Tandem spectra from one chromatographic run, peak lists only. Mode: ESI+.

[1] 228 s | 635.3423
<mass>299.1359 300.8118 357.1471 358.1582 387.1947 388.1965 465.2275 510.2589 511.2664 589.3000 590.3041 617.2507 618.2700 635.3448</mass>
<rel_int>29.9 13.4 19.8 25.5 100.0 31.2 33.2 30.2 26.2 39.6 27.5 16.1 16.8 93.0</rel_int>

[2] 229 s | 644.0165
<mass>81.0721 185.1291 210.1221 289.9410 329.1552 380.7610 437.1606 476.5347 477.9326 521.7309 598.0766 599.0952 641.0093 644.0137</mass>
<rel_int>8.4 8.7 8.7 7.4 11.6 8.7 10.8 9.5 8.4 8.4 9.0 7.4 9.0 100.0</rel_int>

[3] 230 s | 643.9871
<mass>129.0691 263.0838 274.9202 348.9930 366.9857 416.0276 428.8204 479.1595 510.2859 522.2458 575.1064 602.0352 622.3041 641.5083</mass>
<rel_int>58.0 66.0 64.0 64.0 64.0 66.0 64.0 82.0 64.0 62.0 68.0 66.0 80.0 100.0</rel_int>

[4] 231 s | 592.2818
<mass>164.0700 210.1088 211.1257 225.1420 343.1668 344.1724 345.1719 466.2299 467.2407</mass>
<rel_int>5.2 3.2 5.7 3.7 100.0 30.0 6.9 6.8 4.6</rel_int>

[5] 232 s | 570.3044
<mass>156.1054 185.1322 353.1734 412.3199 419.1197 436.4590 468.9871 472.3283 508.4924 510.2954 510.9553 545.3537 552.2989 568.3469</mass>
<rel_int>56.6 60.9 68.1 66.7 55.1 59.4 62.3 62.3 58.0 100.0 58.0 56.6 62.3 58.0</rel_int>

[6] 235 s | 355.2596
<mass>117.0734 121.0995 140.1167 147.1165 153.0832 173.1400 200.1682 207.1226 213.1578 304.1883 337.2342 338.0769 353.2261 355.2628</mass>
<rel_int>8.3 7.8 6.1 10.1 6.0 7.2 4.9 5.5 9.6 5.5 5.0 5.0 8.9 100.0</rel_int>

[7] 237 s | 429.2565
<mass>136.0062 202.0684 251.0845 308.0616 311.2220 332.9995 368.6519 378.4682 378.8743 381.2247 413.9972 414.3381 414.3824 429.2612</mass>
<rel_int>9.1 8.5 10.9 17.0 9.4 8.8 10.3 9.4 9.4 8.5 11.4 73.6 8.5 100.0</rel_int>

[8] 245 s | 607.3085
<mass>148.0753 166.0863 176.0947 242.1216 254.1567 286.0154 291.1751 292.1911 301.1602 328.1292 371.1465 461.2172 540.2119 607.3126</mass>
<rel_int>11.6 100.0 13.3 11.2 10.9 10.9 19.0 10.9 14.3 10.9 12.2 13.3 11.2 30.3</rel_int>

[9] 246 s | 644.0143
<mass>276.8409 301.1425 395.1026 456.9937 478.0236 534.1453 542.1376 557.7615 558.0877 581.0744 600.0444 619.0012 642.3538 644.0048</mass>
<rel_int>16.1 11.4 9.8 11.0 9.5 9.8 15.1 9.1 12.3 12.9 9.1 9.5 15.8 100.0</rel_int>

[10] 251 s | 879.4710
<mass>163.0031 176.1090 432.0472 507.2321 508.2450 611.8141 631.3142 632.3149 713.9390 741.9083 755.3724 860.8077 877.7761 879.4594</mass>
<rel_int>13.6 9.9 10.2 38.1 18.3 13.6 49.9 13.6 10.2 12.1 9.9 10.5 9.9 100.0</rel_int>

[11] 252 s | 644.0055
<mass>243.1024 357.1818 377.0941 383.0355 395.9688 398.9996 407.9529 466.9206 470.2268 517.0264 529.5998 635.6033 641.0146 644.0134</mass>
<rel_int>9.3 11.7 9.9 14.7 10.2 10.8 9.9 10.8 9.9 10.2 9.6 11.4 13.2 100.0</rel_int>

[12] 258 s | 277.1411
<mass>126.0457 136.0567 161.1288 162.1363 169.0057 171.9383 187.0976 195.0166 196.0150 205.0413 259.1708 273.0033 273.0904 277.1445</mass>
<rel_int>8.2 9.2 9.2 9.5 13.5 10.2 9.2 9.2 12.2 8.2 11.2 16.4 11.5 100.0</rel_int>

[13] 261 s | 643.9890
<mass>176.0441 217.9915 229.1572 250.0426 267.0903 487.2422 511.9617 512.6827 554.0435 561.2487 588.3221 602.0196 623.2659 626.7827</mass>
<rel_int>47.8 47.8 61.2 47.8 59.7 64.2 49.3 61.2 73.2 49.3 47.8 100.0 58.2 52.3</rel_int>

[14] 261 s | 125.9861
<mass>84.9589 102.9711 116.9726 117.9544</mass>
<rel_int>100.0 23.4 3.8 3.5</rel_int>

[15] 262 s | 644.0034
<mass>134.0086 197.0768 271.0544 279.0171 299.0262 330.9902 464.0215 495.0467 512.5410 553.3032 572.1906 593.0317 641.0104 644.0094</mass>
<rel_int>7.8 8.4 7.3 8.9 7.6 8.1 7.8 7.8 7.8 8.6 11.7 9.9 14.6 100.0</rel_int>

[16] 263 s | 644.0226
<mass>212.1420 277.0919 433.0869 439.1929 468.1113 469.2128 507.4367 516.7636 523.1783 546.2712 573.0078 599.1879 601.9213 644.0135</mass>
<rel_int>9.1 8.9 8.6 9.4 9.1 8.3 9.4 8.9 9.1 10.9 11.1 14.0 9.4 100.0</rel_int>

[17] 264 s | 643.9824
<mass>114.0308 343.1731 351.0184 353.0615 406.0879 459.2276 460.9848 486.4817 511.1058 514.0219 522.2650 542.0475 607.9736 617.9722</mass>
<rel_int>82.9 73.2 70.7 75.6 97.6 80.5 80.5 70.7 100.0 70.7 95.1 73.2 68.3 68.3</rel_int>

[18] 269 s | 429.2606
<mass>88.0215 158.0332 163.1088 191.1131 219.1427 235.1703 236.9850 295.6746 296.1334 300.1369 303.1246 306.9782 311.2159 429.2664</mass>
<rel_int>10.3 14.4 11.0 8.8 11.9 8.5 12.9 7.8 8.5 9.4 8.1 9.1 8.1 100.0</rel_int>

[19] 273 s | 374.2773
<mass>145.1006 159.1173 199.1480 213.1633 227.1787 239.1793 245.1550 254.2033 319.2406 337.2528 355.2632 356.2675 357.2694 374.2780</mass>
<rel_int>6.4 4.6 5.9 4.6 3.9 8.3 7.8 7.2 3.9 5.8 100.0 25.3 3.8 8.5</rel_int>

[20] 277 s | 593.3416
<mass>76.9717 180.1005 181.1045 195.0284 303.1723 304.1702 304.9153 343.1682 344.1753 555.2676 573.2819 574.2755 591.3181 593.3381</mass>
<rel_int>10.4 54.2 15.7 9.7 58.1 25.7 9.4 60.1 16.9 23.0 35.8 9.7 100.0 23.7</rel_int>

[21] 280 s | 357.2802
<mass>95.0872 107.0912 119.0857 126.0254 135.1169 145.1010 161.1328 201.1620 213.1671 221.1662 239.1261 246.9230 339.2668 357.2827</mass>
<rel_int>20.7 16.5 16.5 11.0 20.1 16.2 25.3 10.7 11.6 11.0 11.3 10.1 18.3 100.0</rel_int>

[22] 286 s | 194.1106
<mass>98.9752 99.9825 135.0442 145.0475 180.1075 186.9868</mass>
<rel_int>23.1 18.5 100.0 26.9 24.1 15.7</rel_int>

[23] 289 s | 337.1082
<mass>133.0142 135.0092 158.9289 193.0234 204.9969 220.9631 260.0815 260.9471 280.9678 292.0093 315.0110 335.0337 335.2220 337.1050</mass>
<rel_int>7.0 8.7 6.3 5.6 9.6 5.9 4.9 6.1 7.0 5.6 4.9 4.7 14.1 100.0</rel_int>

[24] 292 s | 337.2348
<mass>109.0261 146.0648 159.0247 162.1379 175.9676 256.1540 276.9854 289.1525 297.7531 299.0216 302.0883 317.0899 321.3570 337.2311</mass>
<rel_int>12.1 10.5 10.2 10.5 8.9 15.3 9.9 8.3 8.0 8.9 8.9 10.8 9.2 100.0</rel_int>

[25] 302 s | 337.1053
<mass>135.0399 160.9284 172.9540 205.0159 265.0483 286.0542 295.1310 296.8644 301.0975 301.2060 334.0375 335.1729 335.2159 337.1025</mass>
<rel_int>10.0 8.7 9.7 11.0 10.7 8.7 8.7 8.7 10.0 9.0 8.7 9.0 11.0 100.0</rel_int>

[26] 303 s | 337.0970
<mass>179.0680 182.9998 185.0291 193.0208 201.1159 207.0650 233.2299 267.0110 278.9508 305.1843 306.2305 308.9945 312.1019 335.2393</mass>
<rel_int>82.5 65.0 67.5 85.0 62.5 67.5 65.0 77.5 60.0 57.5 72.5 75.0 87.5 100.0</rel_int>

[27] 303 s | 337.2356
<mass>95.0795 107.0852 124.9862 172.0312 173.1284 230.0076 232.9372 250.9877 265.1311 269.0591 311.0391 317.0049 322.8436 337.2384</mass>
<rel_int>10.3 9.0 10.3 13.7 9.4 11.1 11.1 13.2 9.0 9.4 14.1 14.1 10.3 100.0</rel_int>

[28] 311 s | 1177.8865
<mass>339.2690 357.2792 358.2831 359.2859 375.2896 376.2923 785.5936 786.5970 787.5945</mass>
<rel_int>3.3 100.0 27.1 3.8 11.6 3.2 29.8 15.4 4.0</rel_int>

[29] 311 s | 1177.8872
<mass>339.2696 357.2798 358.2834 375.2865 785.5905 786.5963 787.5932</mass>
<rel_int>4.0 100.0 25.2 9.7 25.0 21.7 4.0</rel_int>

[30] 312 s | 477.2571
<mass>149.0962 165.0857 357.2895 413.2380 414.2494 431.2115 431.2451 432.2516 449.2583 450.2578 467.2781 468.2711 475.2342 477.2582</mass>
<rel_int>7.8 8.2 7.8 18.6 9.2 10.6 21.2 9.0 100.0 41.0 15.5 7.5 7.8 8.5</rel_int>

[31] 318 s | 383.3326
<mass>81.0709 99.9881 133.1035 161.1383 175.1401 184.0183 187.1428 201.1457 215.1822 243.2135 315.2774 365.3196 381.2442 383.3328</mass>
<rel_int>6.8 10.2 8.5 6.8 7.0 6.8 11.8 6.6 8.7 12.0 6.8 10.4 7.3 100.0</rel_int>

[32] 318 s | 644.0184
<mass>355.8955 421.1043 454.1010 469.7112 475.3098 499.1231 503.1042 504.2840 539.3255 586.0016 601.0297 609.8690 611.8143 644.0107</mass>
<rel_int>11.4 13.0 12.0 15.4 11.4 10.4 10.0 9.0 11.7 13.7 14.4 10.7 11.7 100.0</rel_int>

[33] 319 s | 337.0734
<mass>99.0448 190.9558 226.0364 226.9197 249.0161 261.1154 263.1156 266.8588 275.1303 289.0965 310.9920 332.0027 334.0160 335.2321</mass>
<rel_int>57.5 85.0 50.0 52.5 55.0 70.0 57.5 60.0 57.5 67.5 90.0 57.5 60.0 100.0</rel_int>

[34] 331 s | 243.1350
<mass>86.1030 97.0969 139.0783 153.9732 159.0086 172.9718 183.9940 202.9056 204.0178 226.1763 243.1369</mass>
<rel_int>8.6 7.3 9.3 7.6 7.3 6.2 6.2 7.3 8.6 6.6 100.0</rel_int>

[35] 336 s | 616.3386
<mass>186.9640 243.9440 245.9380 247.9324 248.9187 267.9404 287.9478 291.9419 331.9525 393.9704 413.9796 476.0006 477.9823 540.0062</mass>
<rel_int>53.9 53.3 93.5 62.7 42.6 61.5 66.8 53.9 65.1 72.8 51.5 100.0 45.0 91.1</rel_int>

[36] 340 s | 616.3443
<mass>188.0912 245.9384 247.9296 267.9421 287.9472 290.9313 313.2759 349.9658 393.9693 413.9777 532.3101 540.0076 580.3264 616.3402</mass>
<rel_int>78.7 87.6 58.6 49.1 55.0 56.2 49.7 68.1 56.8 71.6 67.4 55.0 58.0 100.0</rel_int>

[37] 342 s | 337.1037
<mass>85.0305 107.0710 117.0121 180.9309 194.9783 195.1194 247.9294 257.2317 290.9666 306.1099 312.1925 320.1862 328.1820 337.1058</mass>
<rel_int>8.1 6.2 5.6 6.0 7.9 5.8 7.4 5.6 7.2 7.9 5.3 5.3 6.0 100.0</rel_int>

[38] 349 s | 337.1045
<mass>123.0764 125.1317 129.0704 159.0302 187.0039 189.0065 202.9671 232.8588 242.0876 293.9663 303.0443 313.1829 323.0884 337.1060</mass>
<rel_int>5.0 6.1 4.8 10.2 8.7 5.0 4.8 6.4 9.8 5.0 7.1 5.5 5.7 100.0</rel_int>

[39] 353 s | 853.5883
<mass>279.1646 307.1060 395.7592 401.0142 428.4051 430.3047 449.1880 454.3074 505.1599 520.2739 619.1334 783.3561 832.4586 853.5853</mass>
<rel_int>7.8 8.3 9.5 7.5 7.5 7.5 7.8 6.9 12.6 8.9 7.2 6.9 6.6 100.0</rel_int>

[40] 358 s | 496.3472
<mass>106.0459 124.9992 167.9790 183.1024 184.0736 261.0918 300.9909 313.2776 395.7256 455.8939 472.7335 488.3099 493.4469 496.3478</mass>
<rel_int>6.1 10.2 7.9 7.5 100.0 7.0 6.1 7.2 7.2 6.1 7.0 5.9 6.1 21.7</rel_int>

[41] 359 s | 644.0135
<mass>98.9857 136.9334 210.9685 317.0684 399.2572 498.1849 511.7258 556.9811 561.6539 572.1419 576.0142 581.9484 591.1014 644.0134</mass>
<rel_int>14.2 9.2 7.4 17.1 9.2 9.7 11.1 10.0 8.4 8.2 8.7 8.7 8.2 100.0</rel_int>

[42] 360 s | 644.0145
<mass>83.0217 234.1308 246.0310 281.0364 317.0655 359.1921 375.2394 400.7072 523.9182 556.1238 557.3727 561.6588 583.3668 644.0191</mass>
<rel_int>9.1 8.5 8.5 15.5 23.1 8.5 9.4 9.6 8.5 11.4 10.2 10.8 8.8 100.0</rel_int>

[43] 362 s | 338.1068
<mass>111.0754 125.8473 131.0262 243.0974 244.0561 272.9069 282.1910 306.7482 313.2215 317.1909 318.1613 319.3072 331.2192 338.1118</mass>
<rel_int>30.3 47.4 35.3 18.2 19.2 18.2 23.2 27.3 30.3 23.2 24.2 28.3 42.4 100.0</rel_int>

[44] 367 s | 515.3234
<mass>123.1131 213.0215 215.1312 242.0034 271.2407 353.1893 358.0713 431.2037 448.0381 451.6829 459.2439 478.0336 485.2899 515.3183</mass>
<rel_int>8.7 10.0 12.5 9.3 8.1 10.6 8.7 8.4 10.6 9.0 12.2 10.6 8.4 100.0</rel_int>

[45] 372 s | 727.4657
<mass>104.1067 133.9668 194.0978 220.0462 229.0241 322.0064 358.0232 368.8198 538.6536 553.4241 641.3596 658.6879 724.0847 727.4678</mass>
<rel_int>6.7 7.2 9.4 6.7 9.2 8.4 6.5 7.9 6.7 6.5 6.5 6.5 8.7 100.0</rel_int>

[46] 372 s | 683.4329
<mass>77.0191 159.1099 328.8790 331.1727 332.0363 339.1154 355.0092 360.9156 537.4877 538.5276 625.2181 641.2929 674.4210 683.4348</mass>
<rel_int>6.4 5.9 9.3 5.9 8.1 6.4 9.1 6.9 6.6 10.3 5.9 5.9 6.1 100.0</rel_int>

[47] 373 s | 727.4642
<mass>167.0411 199.0956 227.1330 271.1521 315.1736 349.0771 362.0924 507.2848 514.5901 573.2449 579.1584 641.3296 671.9952 727.4684</mass>
<rel_int>5.1 4.3 5.6 4.3 5.1 4.9 4.9 4.0 4.0 4.0 5.1 4.9 4.3 100.0</rel_int>

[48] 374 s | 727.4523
<mass>104.0998 158.9995 242.2681 262.0975 299.2695 539.4807 540.3374 565.2273 601.4493 634.0150 641.3534 696.0229 721.1027 724.5155</mass>
<rel_int>63.8 57.4 65.9 68.1 70.2 59.6 70.2 61.7 65.9 85.1 100.0 63.8 65.9 87.2</rel_int>

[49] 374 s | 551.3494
<mass>86.0931 99.9850 124.0724 155.0099 155.0657 191.1455 203.0806 224.2044 232.9264 303.1665 304.9606 336.2342 465.2792 551.3575</mass>
<rel_int>6.7 4.6 4.6 3.7 5.3 4.1 4.2 4.4 5.1 4.1 4.9 4.4 4.2 100.0</rel_int>

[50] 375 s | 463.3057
<mass>105.0702 169.0355 186.9969 220.1463 316.2273 321.0805 350.2307 389.7555 401.0118 405.0422 431.1756 455.2066 461.1597 463.3040</mass>
<rel_int>6.7 7.3 8.2 6.7 6.7 10.2 7.3 7.0 6.4 6.4 11.7 6.4 6.7 100.0</rel_int>

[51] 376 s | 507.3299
<mass>124.9374 141.9559 142.0248 143.0315 275.2545 290.8210 313.0414 332.1813 369.3528 370.3629 440.9013 445.1070 459.5229 507.3298</mass>
<rel_int>2.5 3.0 4.7 3.9 4.5 3.1 3.2 2.8 3.6 3.5 2.6 2.6 3.6 100.0</rel_int>

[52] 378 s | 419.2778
<mass>136.0614 169.0519 193.1131 243.1370 321.1680 340.2258 357.2296 375.2347 375.3981 376.2448 381.0760 417.2379 417.7756 419.2773</mass>
<rel_int>2.3 2.5 3.9 2.3 3.1 4.2 11.0 8.6 2.8 3.3 3.2 2.6 3.6 100.0</rel_int>

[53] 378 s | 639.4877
<mass>321.2120 322.2170 339.2209 340.2271 357.2318 358.2350 359.2351 361.2263 375.2425 376.2468 639.4871</mass>
<rel_int>24.7 5.3 75.1 12.9 100.0 18.5 3.8 4.0 47.4 7.4 92.7</rel_int>

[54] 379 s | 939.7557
<mass>321.2107 339.2224 340.2242 345.2389 357.2316 358.2354 375.2446 376.2462 639.4879 640.4919 641.4932</mass>
<rel_int>12.2 36.3 6.8 6.6 47.7 10.8 19.4 5.0 100.0 42.1 8.5</rel_int>

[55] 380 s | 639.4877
<mass>132.1330 321.2099 322.2098 327.2492 339.2214 340.2262 341.2204 341.2538 357.2310 358.2399 375.2425 376.2429 637.3213 639.4890</mass>
<rel_int>6.5 15.1 7.5 6.5 96.5 23.5 7.5 8.2 81.9 32.8 53.5 17.5 8.4 100.0</rel_int>

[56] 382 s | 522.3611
<mass>81.0688 104.1057 105.1116 158.8539 173.0166 181.0057 184.0744 264.9374 329.1085 341.3148 451.8496 475.1848 508.3371 522.3566</mass>
<rel_int>7.3 56.1 7.8 7.8 9.6 7.3 100.0 7.3 8.8 7.8 8.1 7.8 9.9 87.5</rel_int>

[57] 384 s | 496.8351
<mass>88.0407 133.0869 148.0951 180.0312 184.0745 185.9904 202.9548 301.6795 326.2884 339.2268 377.0591 450.2874 460.2090 496.8315</mass>
<rel_int>20.7 24.8 24.0 24.8 100.0 24.8 24.0 32.2 20.7 20.7 31.4 21.5 20.7 81.0</rel_int>

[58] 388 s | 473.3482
<mass>166.0641 205.0138 213.0265 326.8580 334.9797 335.0139 343.2161 350.2676 355.2354 373.2236 410.9536 426.3246 442.2812 473.3464</mass>
<rel_int>7.0 11.4 8.5 8.2 7.3 15.8 7.6 11.1 7.9 9.7 8.5 7.9 7.3 100.0</rel_int>

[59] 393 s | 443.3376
<mass>100.0353 163.9933 165.0913 165.1651 167.9982 176.8910 194.8318 201.0352 215.0192 248.8741 325.2383 348.0302 399.0201 443.3365</mass>
<rel_int>7.3 7.0 20.9 7.6 8.2 7.3 7.3 8.2 7.6 6.6 13.3 7.0 7.3 100.0</rel_int>

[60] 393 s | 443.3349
<mass>74.8737 118.0665 162.1086 178.9375 280.1430 336.9978 339.2150 362.9294 385.3484 398.2530 419.6599 423.1813 435.2915 443.3350</mass>
<rel_int>7.0 9.7 5.2 7.0 5.2 5.8 5.4 5.6 7.0 5.4 7.0 6.0 5.6 100.0</rel_int>

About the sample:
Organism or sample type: Homo sapiens
MS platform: impact
This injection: method: C18 reverse phase, ESI positive, Maxis Impact HD; clinical group: healthy; time: day 18; extract: ethanol-water (9:1); material: feces
Study: Malawi Legume Study
